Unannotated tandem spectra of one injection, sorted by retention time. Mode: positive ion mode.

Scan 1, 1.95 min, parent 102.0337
**top** 88.023 79.019
**high** 97.029 91.025

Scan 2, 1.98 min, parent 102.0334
**top** 79.019 88.024
**high** 100.032

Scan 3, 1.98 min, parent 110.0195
**top** 99.009 110.018
**high** 87.003 88.020 97.025 82.020 98.977 90.944
**mid** 100.052 99.873

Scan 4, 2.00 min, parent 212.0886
**top** 212.086
**high** 130.084 149.060
**mid** 195.096 125.094 188.976 153.074 193.954 174.940 133.839 152.065 183.884 116.962

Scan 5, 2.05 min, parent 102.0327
**top** 88.025 84.960
**high** 97.031
**mid** 88.066

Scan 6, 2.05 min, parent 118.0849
**top** 118.086
**high** 108.015
**mid** 100.945

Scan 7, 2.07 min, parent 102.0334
**top** 79.016
**high** 88.021 84.958 97.010

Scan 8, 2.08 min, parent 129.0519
**top** 129.052 97.029
**high** 106.033 109.949 101.023

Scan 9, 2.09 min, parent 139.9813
**top** 139.982
**high** 116.972 97.989 82.025
**mid** 82.011 123.118 121.041 108.951
**low** 84.957

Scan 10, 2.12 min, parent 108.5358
**top** 98.015 87.002 99.009 96.012 97.010 86.006
**high** 98.904

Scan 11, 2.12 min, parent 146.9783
**top** 119.045 101.027 133.960 122.973 130.003 126.047 105.949
**high** 123.966

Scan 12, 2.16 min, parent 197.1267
**top** 197.126
**high** 139.059 164.077 187.928 182.052 124.113
**mid** 141.132

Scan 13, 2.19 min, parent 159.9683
**top** 141.958
**high** 138.039 117.944 131.964 97.965 131.983 137.015 159.968 147.045

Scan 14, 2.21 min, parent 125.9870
**top** 125.070
**high** 126.078 125.025
**mid** 126.049

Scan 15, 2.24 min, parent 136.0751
**top** 132.527 95.069

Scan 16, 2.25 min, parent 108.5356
**top** 96.010 87.003 89.942 99.013 78.000 98.013 85.050

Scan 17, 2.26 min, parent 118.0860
**top** 118.089
**high** 107.519 99.516 115.504 113.965
**mid** 79.492

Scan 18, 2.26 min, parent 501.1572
**top** 501.151
**high** 298.922 137.060 162.079 283.151 468.694 236.960 305.148 172.029
**mid** 207.064 461.197 402.931 369.104 310.810 481.367 442.282 366.081 400.882 480.743

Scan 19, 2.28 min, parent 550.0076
**top** 526.991 247.926
**high** 269.945 477.128 95.011 454.938 181.953 134.964 280.881 361.970 490.032 331.225 329.193 271.027 493.223 511.086 526.512 543.988 138.057 184.032 470.973 353.787 462.329 481.153 115.957 208.953 451.958 527.489

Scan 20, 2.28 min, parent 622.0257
**top** 622.029
**high** 211.051 254.036 539.995 185.001 352.954 248.921 186.082 261.067 463.069 254.102 501.229 323.973 535.164 274.936
**mid** 575.129 503.171 379.995 502.142 566.854 405.200 133.093 619.231 566.291 405.272 211.984

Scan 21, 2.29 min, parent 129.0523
**top** 98.512 117.540 129.050
**high** 109.520 87.047
**mid** 100.337

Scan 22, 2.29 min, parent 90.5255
**top** 88.023
**high** 81.522 79.518 79.019 87.001
**mid** 80.709

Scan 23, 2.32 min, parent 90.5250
**top** 88.024 79.020

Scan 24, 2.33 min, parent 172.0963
**top** 160.058 152.985 115.090 147.057 95.087 148.972 161.050 149.937 153.084 129.053 131.947 154.128 148.008 116.002 134.978
**high** 141.983

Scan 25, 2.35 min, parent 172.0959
**top** 172.098
**high** 87.047 149.944 109.098 152.057 154.986 169.005 148.049 113.064 132.008 137.013 169.178
**mid** 88.009

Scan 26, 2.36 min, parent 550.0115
**top** 526.990
**high** 439.194 442.127 498.496 543.956 490.988 151.976 192.845 525.053 229.074 470.986 115.964 526.003 548.257 322.876 433.873 228.055 472.960 247.942 331.976 380.193 432.930 479.132 179.204 515.175 323.029 390.997 527.491

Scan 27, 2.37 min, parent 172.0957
**top** 172.097
**high** 130.089 137.101 157.912 109.064 154.991 160.010 153.088 155.069 87.045 163.110 148.979 119.082 107.096
**mid** 158.137 114.088 151.015 158.105

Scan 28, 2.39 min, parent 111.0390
**top** 96.010 99.012 88.025 97.025
**high** 109.036 87.003 83.060 98.093
**mid** 94.907 88.962
**low** 95.073

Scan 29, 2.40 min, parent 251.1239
**top** 193.133 117.093 233.008 172.136 234.948 113.035
**high** 193.058 151.979 130.996 214.988 163.037 226.916
**mid** 172.094

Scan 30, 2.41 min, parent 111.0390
**top** 99.018 87.003
**high** 100.029 97.027 111.040 83.013 91.025
**mid** 83.000 98.861

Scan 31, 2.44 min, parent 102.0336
**top** 79.020 88.023
**high** 87.934 88.005 84.958
**mid** 91.113 88.046

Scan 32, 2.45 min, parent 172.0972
**top** 130.973 125.100 172.094 154.966 146.077 127.085

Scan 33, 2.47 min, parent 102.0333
**top** 79.016 88.022 97.028
**high** 80.016

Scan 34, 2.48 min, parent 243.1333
**top** 86.094 215.122 138.137 144.035 227.077 185.023 141.964 149.985 197.134 167.105 203.895 84.054 151.110 196.933 238.048
**high** 184.947 209.103 132.100 187.143 224.970 169.100 225.113

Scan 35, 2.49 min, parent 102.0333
**top** 88.025 100.030
**high** 79.025 74.950

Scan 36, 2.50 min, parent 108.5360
**top** 87.006 98.013
**high** 86.006 77.999 106.131

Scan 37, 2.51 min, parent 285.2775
**top** 103.074 107.080 249.202 167.100 101.059 149.981 231.130 158.958 115.955 85.098 239.910 167.141 251.094 103.055 199.163
**high** 244.147 171.070 249.255 148.974 269.008 183.962 216.895

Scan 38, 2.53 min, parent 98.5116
**top** 87.003 96.008 79.016

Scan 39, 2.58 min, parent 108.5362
**top** 87.005
**high** 98.015 97.028 81.937 79.902
**mid** 86.002 98.932

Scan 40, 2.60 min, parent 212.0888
**top** 212.090 198.135 196.125 167.108 195.096 113.967 183.149 130.087 177.108 149.057 155.080
**high** 161.983 177.937 134.961 191.006 132.136 201.120

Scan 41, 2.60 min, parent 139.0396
**top** 121.970 139.038
**high** 121.031 111.080 95.085 130.982 126.964 102.969 98.960
**mid** 116.968

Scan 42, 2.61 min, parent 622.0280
**top** 622.023
**high** 329.965 213.089 110.074 331.958 613.535 620.438 482.790 577.290 293.105 620.344 348.149 229.914 272.981 271.925 269.935 457.903
**mid** 583.195 489.223 290.009 409.208 477.979 265.139
**low** 250.223

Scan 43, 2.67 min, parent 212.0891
**top** 212.092
**high** 194.960 83.085 143.999 130.087 193.925 202.071 193.050 149.057 130.998 160.912 195.119 151.108 153.052
**mid** 170.961

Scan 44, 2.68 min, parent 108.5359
**top** 78.001 87.005 96.008
**high** 90.950
**mid** 100.981

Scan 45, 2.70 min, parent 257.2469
**top** 172.099 93.068 223.099 108.866 242.212
**high** 239.141 245.195 240.122 163.146 235.085 104.081 137.094 117.093 219.147
**mid** 134.055

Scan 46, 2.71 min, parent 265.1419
**top** 213.114
**high** 87.042 247.194 231.114 194.991 193.052 157.091 232.117 231.142 153.027 221.126 225.976 247.044 176.044 123.114 83.087 111.082
**mid** 191.036 205.081 223.131 134.127 174.063

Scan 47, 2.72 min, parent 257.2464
**top** 174.105 86.106 209.074 107.024 98.103 89.058 215.201 234.957
**high** 116.002 199.090 151.105 237.223 249.064 223.099 221.123 238.226 103.075
**mid** 226.185 102.928

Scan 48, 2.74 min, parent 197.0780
**top** 197.076
**high** 121.071 134.943 139.075 125.071 124.108 143.999
**mid** 125.962 109.063 109.098 179.093 192.981 174.974 173.024 125.094 165.053

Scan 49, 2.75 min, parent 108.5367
**top** 79.016 103.872
**high** 96.025 98.989

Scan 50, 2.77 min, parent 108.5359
**top** 98.511
**high** 87.006
**mid** 95.013 89.509 97.515 105.518 85.459

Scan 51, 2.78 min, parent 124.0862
**top** 124.088
**high** 82.014

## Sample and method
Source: Homo sapiens
MS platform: maXis
Time: week 0
Treatment: personal products before study
Material: skin swab, Face
Clinical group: healthy
Method: C18 positive ESI, maXis Q-TOF
Project: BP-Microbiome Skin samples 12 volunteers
